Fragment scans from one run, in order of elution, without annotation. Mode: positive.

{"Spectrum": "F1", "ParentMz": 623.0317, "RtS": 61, "peaks": [[623.026, 436], [570.986, 268], [558.017, 251], [541.991, 302], [540.056, 274], [540.008, 1000], [496.388, 313], [478.918, 257], [477.985, 648], [477.810, 302], [475.990, 587], [470.913, 391], [456.871, 279], [455.967, 262], [413.967, 307], [402.952, 262], [386.829, 274], [352.936, 313], [351.962, 274], [345.924, 268], [338.164, 335], [311.940, 335], [310.926, 274], [293.018, 257], [269.025, 363], [255.071, 257], [226.904, 268], [216.999, 262]]}

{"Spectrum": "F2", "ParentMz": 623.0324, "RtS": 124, "peaks": [[623.029, 586], [619.319, 343], [558.024, 536], [540.978, 436], [540.003, 1000], [539.347, 386], [504.776, 307], [480.063, 379], [456.871, 350], [453.149, 321], [448.919, 321], [435.999, 486], [415.981, 364], [414.934, 350], [413.963, 357], [393.961, 443], [391.963, 300], [385.989, 607], [382.886, 428], [371.054, 457], [359.803, 393], [352.929, 328], [351.947, 321], [342.925, 357], [311.954, 500], [191.963, 428], [125.991, 493], [122.007, 400]]}

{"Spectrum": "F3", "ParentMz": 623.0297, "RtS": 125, "peaks": [[618.359, 384], [583.744, 384], [558.802, 367], [540.987, 467], [540.007, 1000], [525.091, 384], [521.648, 525], [488.761, 467], [477.994, 450], [475.991, 367], [455.992, 367], [415.976, 475], [414.975, 342], [413.971, 450], [400.872, 467], [391.063, 417], [386.794, 584], [361.925, 375], [360.331, 425], [352.026, 350], [348.907, 467], [338.947, 409], [337.916, 434], [337.313, 725], [315.002, 442], [311.000, 417], [227.920, 417], [164.999, 342]]}

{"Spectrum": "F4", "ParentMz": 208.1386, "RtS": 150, "peaks": [[196.062, 247], [183.092, 197], [182.084, 40], [181.077, 107], [174.991, 51], [172.064, 34], [169.076, 48], [168.068, 1000], [168.036, 44], [167.059, 48], [157.076, 36], [155.082, 54], [140.044, 71], [134.983, 40], [132.082, 43], [130.039, 38], [123.045, 36], [120.881, 40], [118.926, 42], [118.053, 80], [115.040, 49], [111.941, 39], [89.036, 44], [80.046, 49], [77.984, 38], [77.071, 43], [77.038, 51], [76.930, 37]]}

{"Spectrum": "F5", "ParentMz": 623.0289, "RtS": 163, "peaks": [[623.033, 538], [619.739, 288], [550.227, 288], [540.011, 1000], [512.306, 372], [497.044, 442], [494.004, 404], [478.001, 679], [475.995, 295], [456.196, 295], [454.499, 308], [435.190, 327], [413.967, 320], [410.871, 410], [405.950, 487], [393.993, 359], [393.957, 301], [390.736, 301], [385.840, 301], [353.074, 506], [351.947, 353], [334.941, 474], [332.899, 410], [302.146, 353], [225.995, 385], [200.109, 455], [145.068, 333], [136.062, 385]]}

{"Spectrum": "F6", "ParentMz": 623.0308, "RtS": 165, "peaks": [[623.024, 1000], [588.729, 297], [588.286, 315], [586.190, 297], [580.090, 321], [558.011, 497], [544.530, 327], [541.163, 291], [540.009, 303], [486.132, 424], [477.984, 303], [474.669, 382], [457.972, 351], [413.979, 509], [409.193, 309], [393.964, 315], [370.097, 473], [365.014, 363], [357.178, 569], [331.953, 382], [329.957, 442], [312.987, 297], [284.067, 394], [283.153, 321], [205.091, 388], [175.220, 370], [137.133, 382], [103.054, 388]]}

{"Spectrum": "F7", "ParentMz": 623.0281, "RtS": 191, "peaks": [[598.785, 578], [586.003, 414], [560.025, 398], [558.028, 422], [541.018, 578], [534.599, 422], [496.034, 625], [477.999, 1000], [476.017, 500], [475.987, 453], [474.942, 500], [461.736, 461], [427.146, 430], [406.207, 430], [380.405, 469], [377.252, 500], [370.951, 477], [358.974, 391], [350.082, 453], [347.883, 437], [285.943, 406], [270.946, 508], [270.001, 414], [250.102, 453], [249.238, 414], [228.969, 445], [209.968, 492], [170.135, 422]]}

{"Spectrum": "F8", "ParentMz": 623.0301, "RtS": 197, "peaks": [[609.759, 372], [540.002, 1000], [533.997, 372], [520.991, 321], [512.275, 401], [477.979, 576], [476.014, 365], [473.224, 358], [469.229, 321], [445.661, 379], [441.667, 365], [437.432, 379], [416.041, 321], [393.973, 460], [353.938, 438], [332.932, 321], [331.950, 321], [329.315, 379], [321.153, 460], [313.202, 365], [299.780, 394], [249.926, 482], [248.918, 467], [242.116, 409], [155.080, 321], [125.989, 489], [110.067, 423], [66.074, 387]]}

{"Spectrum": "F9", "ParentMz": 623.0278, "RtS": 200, "peaks": [[623.026, 500], [621.190, 302], [558.011, 434], [539.999, 1000], [502.233, 275], [495.587, 280], [494.008, 346], [476.009, 330], [474.245, 302], [443.221, 258], [436.128, 357], [426.185, 258], [415.969, 313], [413.959, 621], [402.409, 352], [402.150, 308], [393.968, 313], [367.162, 275], [353.945, 302], [350.148, 291], [338.138, 291], [300.155, 264], [290.980, 297], [290.929, 275], [287.946, 324], [270.112, 297], [252.124, 368], [145.051, 269]]}

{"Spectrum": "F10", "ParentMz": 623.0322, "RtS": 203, "peaks": [[623.030, 762], [590.921, 371], [553.098, 391], [547.070, 417], [540.014, 1000], [488.976, 364], [478.007, 378], [477.972, 457], [456.005, 371], [447.660, 351], [444.294, 450], [442.937, 450], [430.467, 351], [428.029, 371], [413.968, 437], [365.143, 358], [361.173, 364], [353.960, 431], [338.036, 358], [331.988, 537], [331.955, 556], [307.117, 358], [263.124, 397], [232.989, 470], [169.107, 411], [155.079, 464], [142.110, 364], [127.082, 543]]}

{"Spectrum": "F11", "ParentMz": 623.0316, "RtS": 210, "peaks": [[623.031, 1000], [616.310, 389], [613.259, 397], [588.242, 397], [577.173, 382], [554.970, 374], [540.188, 473], [540.109, 473], [540.010, 596], [531.574, 535], [517.272, 374], [512.068, 382], [502.118, 435], [469.035, 458], [461.963, 535], [455.063, 489], [440.130, 412], [397.187, 382], [380.936, 397], [360.150, 527], [336.131, 435], [319.143, 458], [277.105, 435], [250.120, 458], [224.896, 451], [174.054, 420], [155.082, 901], [102.054, 397]]}

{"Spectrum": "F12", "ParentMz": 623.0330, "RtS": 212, "peaks": [[623.033, 1000], [559.084, 455], [559.033, 378], [558.046, 364], [540.010, 895], [504.548, 399], [490.049, 399], [477.986, 469], [475.991, 392], [457.985, 545], [414.939, 406], [413.038, 399], [411.198, 469], [403.870, 371], [393.973, 427], [381.247, 378], [359.159, 406], [358.003, 385], [341.157, 357], [341.069, 357], [316.896, 378], [312.970, 531], [295.145, 448], [290.005, 364], [281.104, 413], [230.952, 392], [216.104, 350], [84.080, 490]]}

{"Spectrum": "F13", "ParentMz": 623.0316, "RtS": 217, "peaks": [[623.035, 1000], [580.276, 236], [558.012, 219], [540.006, 498], [533.115, 228], [524.430, 219], [521.594, 253], [477.996, 359], [463.053, 232], [431.078, 287], [426.226, 236], [420.961, 236], [413.970, 468], [410.794, 253], [401.951, 257], [363.955, 236], [362.004, 274], [352.944, 257], [350.934, 257], [327.931, 224], [302.976, 215], [273.024, 262], [264.894, 232], [230.961, 262], [212.093, 266], [129.102, 270], [127.109, 240], [127.033, 228]]}

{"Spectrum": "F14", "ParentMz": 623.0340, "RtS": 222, "peaks": [[623.032, 1000], [558.021, 388], [543.329, 306], [540.105, 281], [540.010, 821], [539.181, 270], [478.997, 270], [476.989, 276], [470.254, 291], [467.185, 265], [436.340, 281], [412.113, 291], [383.069, 270], [368.978, 342], [333.952, 276], [320.060, 281], [311.175, 265], [303.107, 260], [297.208, 270], [247.934, 265], [230.026, 337], [211.064, 260], [208.077, 306], [185.167, 311], [155.083, 306], [145.066, 260], [132.094, 327], [86.097, 316]]}

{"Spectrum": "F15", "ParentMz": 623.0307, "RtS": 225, "peaks": [[623.028, 1000], [568.765, 368], [561.507, 368], [545.291, 342], [540.010, 793], [516.955, 393], [475.984, 510], [452.159, 342], [429.029, 393], [415.112, 348], [413.983, 393], [402.485, 329], [399.305, 335], [399.019, 419], [381.437, 542], [351.951, 619], [343.146, 329], [331.211, 458], [329.964, 335], [318.855, 342], [309.945, 335], [304.198, 316], [292.943, 342], [292.008, 329], [284.999, 381], [278.115, 387], [207.103, 361], [180.092, 368]]}

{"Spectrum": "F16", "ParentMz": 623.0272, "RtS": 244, "peaks": [[623.027, 485], [570.739, 466], [558.041, 554], [540.005, 1000], [491.220, 515], [478.049, 456], [477.998, 941], [475.986, 573], [472.982, 485], [458.053, 544], [457.981, 524], [443.871, 612], [428.519, 660], [415.242, 728], [406.908, 456], [376.735, 670], [347.420, 515], [345.108, 495], [339.210, 447], [331.208, 447], [330.145, 563], [313.666, 728], [288.760, 437], [278.948, 534], [254.934, 670], [168.005, 476], [153.059, 554], [89.039, 573]]}

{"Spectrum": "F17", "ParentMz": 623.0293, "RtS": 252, "peaks": [[623.029, 1000], [588.783, 207], [554.825, 207], [550.922, 219], [550.801, 266], [525.934, 224], [525.902, 228], [523.885, 219], [491.062, 215], [455.034, 190], [446.845, 219], [444.918, 194], [434.200, 232], [430.839, 249], [426.780, 194], [406.031, 240], [404.114, 240], [398.885, 283], [395.205, 198], [394.237, 190], [354.967, 203], [326.906, 266], [295.060, 194], [283.080, 224], [246.110, 198], [242.063, 207], [209.050, 240], [112.053, 262]]}

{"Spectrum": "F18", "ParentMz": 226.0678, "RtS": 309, "peaks": [[207.056, 123], [197.072, 89], [184.078, 70], [180.061, 237], [179.096, 71], [179.060, 1000], [172.051, 70], [171.064, 98], [170.059, 117], [166.871, 70], [161.100, 82], [154.941, 85], [154.048, 89], [152.050, 220], [151.042, 90], [150.139, 89], [145.070, 95], [141.104, 109], [130.041, 95], [128.050, 63], [127.890, 93], [126.026, 82], [120.043, 85], [115.056, 87], [106.140, 82], [100.894, 100], [84.964, 81], [82.004, 103]]}

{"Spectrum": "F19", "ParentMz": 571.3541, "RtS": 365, "peaks": [[520.878, 114], [495.043, 93], [491.159, 90], [486.926, 97], [464.813, 90], [436.050, 105], [401.211, 85], [399.493, 124], [392.862, 85], [387.021, 86], [384.004, 86], [376.789, 86], [341.911, 95], [303.149, 112], [296.161, 86], [290.113, 138], [288.187, 88], [287.307, 92], [287.187, 304], [286.179, 1000], [267.190, 90], [263.060, 107], [259.065, 104], [208.140, 121], [188.075, 90], [149.028, 107], [84.082, 136], [71.995, 105]]}

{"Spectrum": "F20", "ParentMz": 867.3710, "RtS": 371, "peaks": [[455.168, 174], [454.168, 293], [453.166, 1000], [437.181, 46]]}

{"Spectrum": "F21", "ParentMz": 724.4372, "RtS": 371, "peaks": [[722.397, 86], [641.683, 86], [597.200, 78], [591.119, 121], [553.533, 102], [534.700, 86], [496.889, 110], [456.859, 108], [453.170, 99], [441.282, 91], [439.197, 102], [438.306, 81], [438.190, 249], [437.195, 1000], [432.057, 84], [427.984, 76], [405.174, 99], [404.258, 76], [330.893, 91], [323.826, 105], [308.174, 86], [308.137, 83], [307.178, 141], [293.965, 76], [251.077, 83], [227.087, 92], [201.083, 100], [184.067, 107]]}

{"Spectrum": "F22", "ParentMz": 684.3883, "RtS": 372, "peaks": [[679.237, 142], [555.055, 145], [507.218, 140], [447.123, 138], [438.077, 130], [437.191, 280], [416.828, 157], [401.880, 133], [401.195, 130], [401.155, 133], [375.914, 145], [360.286, 126], [347.131, 140], [321.295, 167], [313.023, 172], [293.979, 167], [293.165, 140], [273.198, 142], [272.201, 891], [270.185, 1000], [270.135, 169], [270.063, 133], [267.141, 130], [265.140, 169], [228.124, 138], [195.093, 164], [159.076, 142], [46.002, 152]]}

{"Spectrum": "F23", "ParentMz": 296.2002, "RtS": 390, "peaks": [[296.199, 152], [291.191, 65], [231.179, 60], [224.107, 58], [220.088, 59], [218.195, 62], [211.145, 63], [198.087, 95], [197.089, 57], [187.092, 59], [186.094, 112], [185.081, 703], [185.045, 59], [184.075, 1000], [183.070, 62], [172.075, 284], [170.058, 69], [169.084, 90], [168.082, 104], [162.187, 65], [162.076, 59], [160.076, 110], [159.068, 303], [155.070, 56], [132.078, 66], [128.059, 59], [118.072, 60], [116.994, 57]]}

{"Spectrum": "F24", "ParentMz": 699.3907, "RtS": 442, "peaks": [[699.392, 1000], [697.559, 67], [615.255, 47], [603.532, 52], [554.340, 64], [553.332, 143], [523.376, 52], [503.244, 100], [418.449, 47], [408.277, 102], [407.274, 203], [397.176, 43], [381.185, 47], [377.175, 87], [369.185, 44], [367.308, 50], [333.110, 106], [316.109, 42], [315.109, 229], [293.989, 44], [243.110, 45], [238.941, 45], [237.076, 64], [211.132, 65], [186.093, 55], [184.073, 176], [142.952, 52], [121.097, 47]]}

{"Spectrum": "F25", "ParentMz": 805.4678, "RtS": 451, "peaks": [[549.293, 48], [546.336, 53], [532.124, 56], [529.320, 86], [528.320, 259], [527.437, 66], [527.319, 1000], [501.712, 57], [451.285, 48], [437.287, 64], [437.183, 53], [435.248, 67], [422.230, 49], [410.243, 55], [389.770, 54], [388.911, 53], [382.264, 70], [381.254, 56], [359.272, 53], [357.188, 85], [217.122, 55], [211.133, 54], [186.071, 47], [184.071, 326], [154.131, 59], [130.089, 53], [129.057, 66], [125.136, 59]]}

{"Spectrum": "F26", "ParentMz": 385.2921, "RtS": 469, "peaks": [[385.289, 1000], [383.179, 138], [327.216, 112], [324.327, 168], [322.069, 89], [320.096, 127], [311.182, 83], [309.225, 89], [269.211, 89], [232.150, 85], [224.074, 89], [211.110, 100], [207.911, 83], [207.023, 104], [189.173, 110], [177.157, 87], [173.096, 89], [168.137, 136], [163.148, 112], [156.925, 104], [153.123, 108], [149.138, 93], [147.115, 87], [130.046, 93], [119.085, 108], [111.079, 149], [107.086, 123], [91.058, 136]]}

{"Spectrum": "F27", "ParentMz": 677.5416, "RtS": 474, "peaks": [[439.485, 118], [436.233, 116], [391.319, 143], [390.301, 111], [387.244, 113], [383.177, 166], [379.089, 126], [377.271, 149], [364.255, 122], [351.271, 389], [350.266, 1000], [350.190, 113], [347.260, 227], [345.013, 113], [333.259, 116], [321.232, 128], [318.253, 124], [315.183, 145], [307.230, 113], [305.261, 158], [304.260, 198], [300.973, 126], [289.210, 111], [264.271, 111], [263.231, 143], [228.978, 128], [184.106, 113], [135.081, 116]]}

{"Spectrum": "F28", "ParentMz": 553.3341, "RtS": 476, "peaks": [[553.340, 1000], [551.225, 99], [506.282, 96], [448.510, 126], [410.364, 101], [408.361, 97], [408.276, 234], [407.283, 333], [369.302, 124], [358.201, 159], [357.185, 295], [335.239, 103], [322.276, 119], [317.111, 110], [289.818, 112], [284.191, 97], [251.131, 169], [235.018, 97], [211.128, 182], [206.094, 122], [200.860, 114], [199.103, 101], [187.054, 135], [169.041, 122], [165.127, 126], [162.904, 99], [132.082, 122], [95.084, 104]]}

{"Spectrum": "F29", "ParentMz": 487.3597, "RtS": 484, "peaks": [[487.361, 1000], [433.351, 104], [424.348, 94], [424.213, 92], [417.416, 120], [393.109, 135], [380.843, 100], [379.278, 108], [371.258, 96], [335.250, 102], [305.150, 114], [270.256, 120], [267.131, 106], [266.186, 122], [259.141, 88], [253.980, 141], [249.144, 114], [234.080, 114], [230.053, 96], [229.941, 125], [210.089, 94], [206.131, 151], [202.133, 100], [192.095, 90], [189.011, 145], [184.953, 135], [142.945, 88], [113.095, 114]]}

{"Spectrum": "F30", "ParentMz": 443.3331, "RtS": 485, "peaks": [[443.331, 1000], [441.294, 104], [441.249, 122], [438.326, 93], [416.113, 120], [383.252, 111], [383.178, 99], [379.161, 106], [304.205, 106], [282.883, 99], [245.150, 172], [241.090, 131], [235.081, 97], [233.154, 122], [224.178, 90], [205.145, 126], [202.054, 151], [192.062, 120], [190.981, 111], [184.075, 93], [179.109, 208], [175.089, 138], [164.932, 124], [127.154, 133], [120.089, 90], [119.104, 122], [105.082, 149], [89.058, 115]]}

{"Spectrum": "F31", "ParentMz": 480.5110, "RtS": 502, "peaks": [[480.511, 1000], [465.232, 100], [455.479, 115], [396.408, 142], [377.333, 109], [356.774, 119], [290.150, 125], [267.183, 106], [256.266, 142], [235.146, 113], [228.239, 96], [226.252, 107], [222.948, 98], [221.171, 106], [218.028, 98], [191.187, 115], [190.166, 138], [187.032, 107], [184.075, 98], [162.045, 129], [157.019, 107], [139.046, 104], [125.962, 107], [124.082, 129], [115.075, 148], [113.097, 107], [85.047, 138], [84.082, 106]]}

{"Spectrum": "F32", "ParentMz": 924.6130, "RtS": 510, "peaks": [[924.602, 98], [923.015, 525], [922.656, 77], [922.194, 57], [922.009, 1000], [805.514, 71], [637.235, 76], [592.536, 82], [591.608, 64], [591.529, 185], [583.356, 71], [523.580, 57], [441.211, 59], [381.321, 64], [337.309, 62], [337.273, 103], [323.111, 60], [321.238, 57], [270.047, 75], [245.938, 64], [239.236, 77], [204.082, 74], [170.161, 58], [164.015, 75], [162.074, 66], [161.085, 75], [144.067, 69], [127.037, 69]]}

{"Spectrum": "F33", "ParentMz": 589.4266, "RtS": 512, "peaks": [[589.425, 1000], [576.639, 97], [480.748, 147], [443.298, 114], [443.256, 97], [385.275, 117], [363.296, 95], [359.106, 106], [349.231, 130], [321.235, 101], [319.276, 101], [319.253, 105], [319.225, 134], [319.112, 94], [311.291, 101], [308.224, 117], [307.227, 121], [301.152, 136], [288.281, 103], [265.250, 112], [255.135, 99], [242.234, 95], [222.157, 92], [204.076, 105], [189.156, 106], [177.146, 94], [107.045, 134], [85.106, 114]]}

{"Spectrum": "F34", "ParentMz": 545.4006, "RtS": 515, "peaks": [[545.403, 1000], [484.896, 144], [484.717, 155], [481.436, 118], [458.368, 151], [455.330, 123], [425.188, 148], [385.305, 137], [383.343, 116], [371.245, 183], [350.215, 111], [319.259, 213], [305.256, 146], [293.246, 120], [292.328, 118], [277.208, 160], [261.154, 134], [249.188, 151], [245.159, 113], [244.867, 120], [242.168, 116], [195.168, 120], [191.124, 116], [187.065, 130], [186.850, 125], [184.073, 144], [149.026, 178], [139.093, 141]]}

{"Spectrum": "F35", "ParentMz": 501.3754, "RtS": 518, "peaks": [[501.376, 1000], [499.285, 86], [458.339, 94], [441.161, 74], [431.310, 81], [427.191, 89], [392.176, 87], [391.193, 81], [386.251, 91], [365.983, 91], [362.353, 79], [358.248, 94], [343.843, 79], [341.003, 78], [307.201, 89], [295.962, 73], [266.995, 86], [266.161, 87], [264.273, 74], [231.100, 74], [227.935, 97], [226.105, 97], [224.030, 76], [220.123, 94], [185.059, 78], [161.080, 94], [153.044, 109], [148.900, 101]]}

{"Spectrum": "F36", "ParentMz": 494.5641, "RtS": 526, "peaks": [[494.562, 1000], [492.545, 178], [443.829, 162], [412.166, 134], [411.214, 142], [368.245, 145], [362.152, 131], [339.225, 148], [329.250, 192], [316.797, 131], [301.066, 178], [270.301, 134], [268.302, 195], [255.249, 131], [242.295, 173], [238.115, 175], [212.018, 153], [211.078, 170], [208.126, 142], [184.076, 140], [169.961, 129], [160.987, 142], [135.053, 148], [133.103, 195], [129.980, 156], [111.121, 175], [111.083, 140], [89.955, 129]]}

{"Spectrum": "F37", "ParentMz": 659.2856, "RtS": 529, "peaks": [[659.285, 1000], [657.515, 164], [639.320, 110], [617.090, 84], [613.520, 84], [583.255, 139], [582.284, 95], [553.285, 92], [545.240, 81], [520.510, 119], [515.059, 80], [511.443, 87], [439.009, 92], [405.306, 81], [392.314, 80], [378.210, 96], [365.253, 87], [364.247, 90], [361.078, 86], [353.190, 83], [305.229, 105], [291.289, 110], [264.269, 307], [251.017, 86], [227.194, 83], [209.073, 86], [198.997, 89], [142.931, 83]]}

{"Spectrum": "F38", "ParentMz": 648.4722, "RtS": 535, "peaks": [[648.470, 1000], [646.541, 72], [645.647, 90], [645.208, 85], [643.104, 90], [567.212, 77], [505.365, 76], [500.298, 84], [417.233, 86], [412.795, 81], [400.211, 94], [368.943, 83], [361.283, 71], [349.235, 98], [345.208, 68], [323.175, 67], [303.232, 76], [292.304, 85], [291.163, 77], [282.164, 81], [282.031, 67], [262.190, 88], [253.271, 76], [247.118, 81], [211.168, 76], [149.988, 93], [137.058, 76], [134.020, 67]]}

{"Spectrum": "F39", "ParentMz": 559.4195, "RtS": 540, "peaks": [[559.415, 1000], [529.098, 116], [521.431, 110], [518.325, 114], [517.338, 139], [507.374, 119], [505.286, 119], [428.310, 106], [419.372, 154], [419.269, 110], [393.220, 121], [349.238, 133], [344.282, 112], [319.264, 106], [277.207, 123], [267.206, 127], [265.114, 133], [253.078, 102], [249.891, 121], [249.147, 110], [240.230, 119], [214.087, 133], [211.168, 102], [199.171, 114], [184.076, 114], [144.076, 127], [142.100, 114], [133.085, 127]]}

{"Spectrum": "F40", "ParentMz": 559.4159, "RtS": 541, "peaks": [[559.416, 1000], [556.582, 89], [544.391, 120], [517.335, 307], [499.329, 91], [472.334, 101], [443.180, 124], [399.266, 105], [397.370, 94], [307.186, 113], [299.079, 127], [285.104, 98], [284.265, 89], [283.207, 113], [268.976, 84], [263.169, 103], [247.125, 98], [242.246, 131], [225.084, 87], [219.913, 87], [218.198, 103], [165.086, 91], [147.052, 119], [146.179, 103], [133.069, 101], [127.154, 150], [110.092, 106], [99.117, 126]]}

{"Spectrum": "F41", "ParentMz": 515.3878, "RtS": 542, "peaks": [[515.390, 1000], [512.492, 86], [507.231, 77], [448.380, 76], [388.759, 117], [358.225, 77], [349.194, 89], [340.061, 86], [331.331, 86], [329.250, 74], [325.241, 81], [321.285, 77], [309.138, 81], [285.138, 97], [271.169, 102], [227.183, 109], [205.100, 77], [190.161, 81], [183.122, 81], [174.988, 109], [174.023, 86], [163.113, 87], [159.041, 82], [151.150, 107], [141.128, 105], [131.095, 143], [127.114, 100], [89.058, 87]]}

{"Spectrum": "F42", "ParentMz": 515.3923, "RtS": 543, "peaks": [[515.391, 1000], [512.532, 75], [504.536, 75], [498.322, 81], [466.321, 76], [453.128, 75], [428.726, 67], [399.771, 68], [377.307, 69], [307.160, 68], [285.111, 73], [257.247, 75], [246.847, 95], [244.131, 72], [239.242, 67], [235.094, 73], [215.205, 84], [210.066, 92], [184.888, 77], [178.095, 67], [150.032, 68], [137.138, 84], [124.993, 87], [109.106, 97], [95.090, 93], [87.059, 97], [86.091, 80], [80.947, 83]]}

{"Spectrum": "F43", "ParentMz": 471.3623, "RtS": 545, "peaks": [[471.364, 1000], [452.256, 66], [427.310, 70], [427.257, 69], [426.316, 61], [393.313, 70], [377.237, 69], [345.178, 59], [339.331, 71], [321.242, 64], [268.266, 67], [255.287, 56], [250.958, 59], [242.082, 59], [234.153, 61], [206.160, 59], [191.187, 64], [173.101, 66], [161.093, 81], [140.013, 59], [135.080, 69], [130.075, 72], [127.102, 58], [124.088, 64], [121.027, 77], [118.084, 56], [116.046, 69], [113.099, 66]]}

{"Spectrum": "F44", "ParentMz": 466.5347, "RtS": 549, "peaks": [[466.533, 1000], [464.276, 104], [406.351, 109], [385.294, 94], [366.207, 83], [363.318, 114], [354.095, 93], [346.258, 81], [331.194, 77], [329.128, 87], [292.978, 93], [279.250, 93], [242.288, 77], [224.071, 81], [219.151, 80], [215.059, 77], [213.015, 114], [207.137, 87], [199.047, 76], [182.185, 84], [171.025, 79], [153.126, 103], [144.002, 77], [135.108, 80], [133.083, 80], [107.062, 81], [100.105, 76], [85.101, 81]]}

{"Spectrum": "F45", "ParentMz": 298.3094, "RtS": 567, "peaks": [[298.307, 1000], [280.300, 177], [257.263, 110], [240.134, 114], [238.250, 222], [234.119, 140], [229.239, 128], [219.206, 130], [215.184, 122], [215.132, 116], [214.240, 120], [210.039, 148], [200.229, 116], [185.096, 112], [174.090, 110], [172.087, 108], [159.116, 144], [157.101, 152], [142.121, 124], [133.999, 122], [133.103, 154], [130.127, 167], [125.095, 130], [121.101, 124], [118.976, 148], [116.108, 122], [100.044, 154], [84.080, 150]]}

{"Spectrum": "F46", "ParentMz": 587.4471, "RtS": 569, "peaks": [[587.449, 1000], [585.441, 144], [541.163, 135], [453.800, 151], [427.363, 137], [363.280, 140], [319.263, 189], [307.180, 118], [303.266, 121], [296.187, 125], [293.243, 168], [290.722, 166], [286.172, 189], [282.929, 132], [260.164, 175], [260.079, 125], [252.151, 118], [243.181, 149], [227.053, 118], [213.107, 140], [206.131, 135], [203.106, 147], [197.161, 125], [192.186, 161], [128.103, 144], [125.073, 151], [121.101, 123], [109.101, 147]]}

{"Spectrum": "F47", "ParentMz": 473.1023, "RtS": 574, "peaks": [[473.096, 128], [471.315, 218], [471.106, 183], [470.356, 119], [389.350, 109], [352.301, 143], [334.366, 113], [303.124, 111], [288.033, 132], [286.038, 111], [257.141, 113], [230.146, 149], [230.061, 145], [206.094, 126], [201.080, 111], [191.044, 113], [174.108, 126], [173.113, 147], [172.168, 136], [172.115, 1000], [171.077, 109], [162.126, 124], [151.098, 160], [125.071, 132], [117.054, 145], [116.052, 356], [100.107, 128], [98.061, 147]]}

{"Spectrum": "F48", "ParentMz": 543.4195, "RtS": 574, "peaks": [[543.417, 1000], [541.324, 103], [502.246, 105], [497.374, 109], [481.553, 123], [449.141, 105], [441.344, 109], [430.223, 105], [385.203, 138], [335.264, 134], [291.153, 147], [288.196, 123], [285.187, 121], [285.090, 117], [277.204, 130], [264.305, 123], [264.271, 146], [263.240, 103], [263.207, 98], [184.072, 117], [165.113, 126], [147.045, 136], [138.063, 98], [125.071, 147], [103.968, 161], [89.054, 105], [85.041, 126], [83.084, 98]]}

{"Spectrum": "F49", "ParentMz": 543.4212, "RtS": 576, "peaks": [[543.423, 1000], [540.551, 112], [497.785, 115], [443.226, 113], [391.299, 99], [389.343, 126], [355.331, 103], [351.370, 94], [347.291, 85], [307.355, 85], [294.170, 97], [291.235, 180], [270.197, 117], [264.264, 95], [260.166, 88], [258.163, 88], [254.066, 99], [249.254, 99], [245.088, 131], [208.160, 94], [201.111, 113], [184.081, 99], [177.103, 110], [158.961, 97], [143.085, 94], [130.166, 92], [124.115, 94], [118.082, 115]]}

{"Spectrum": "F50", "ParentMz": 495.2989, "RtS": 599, "peaks": [[495.300, 1000], [483.139, 42], [466.014, 46], [423.093, 40], [403.200, 47], [342.874, 49], [305.121, 40], [283.073, 38], [275.239, 37], [268.292, 37], [242.286, 94], [219.218, 42], [217.104, 43], [214.136, 42], [195.093, 39], [193.152, 76], [190.128, 50], [184.072, 42], [171.142, 40], [170.135, 44], [165.163, 40], [157.095, 40], [154.049, 38], [147.118, 44], [123.076, 40], [85.100, 48], [81.070, 40], [59.900, 38]]}

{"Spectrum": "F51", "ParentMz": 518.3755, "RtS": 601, "peaks": [[516.399, 574], [484.424, 527], [471.298, 509], [435.236, 546], [399.143, 722], [362.181, 601], [361.213, 527], [361.188, 583], [357.263, 518], [349.245, 518], [305.114, 1000], [296.215, 527], [284.171, 537], [270.314, 731], [268.295, 546], [205.151, 583], [184.081, 685], [169.035, 546], [165.111, 676], [151.088, 648], [147.062, 694], [125.084, 667], [124.091, 601], [123.116, 518], [118.087, 685], [101.069, 593], [97.027, 509], [86.058, 500]]}

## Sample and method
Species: Pseudomonas aeruginosa
Acquired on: maXis
Study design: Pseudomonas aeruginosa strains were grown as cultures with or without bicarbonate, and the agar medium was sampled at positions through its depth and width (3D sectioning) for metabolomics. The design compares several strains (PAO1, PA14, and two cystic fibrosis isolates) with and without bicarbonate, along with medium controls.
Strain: PACF09
Treatment: bicarbonate
Project: Bicarbonate and Pseudomonas 3D
Tags: 3D Microbial culture
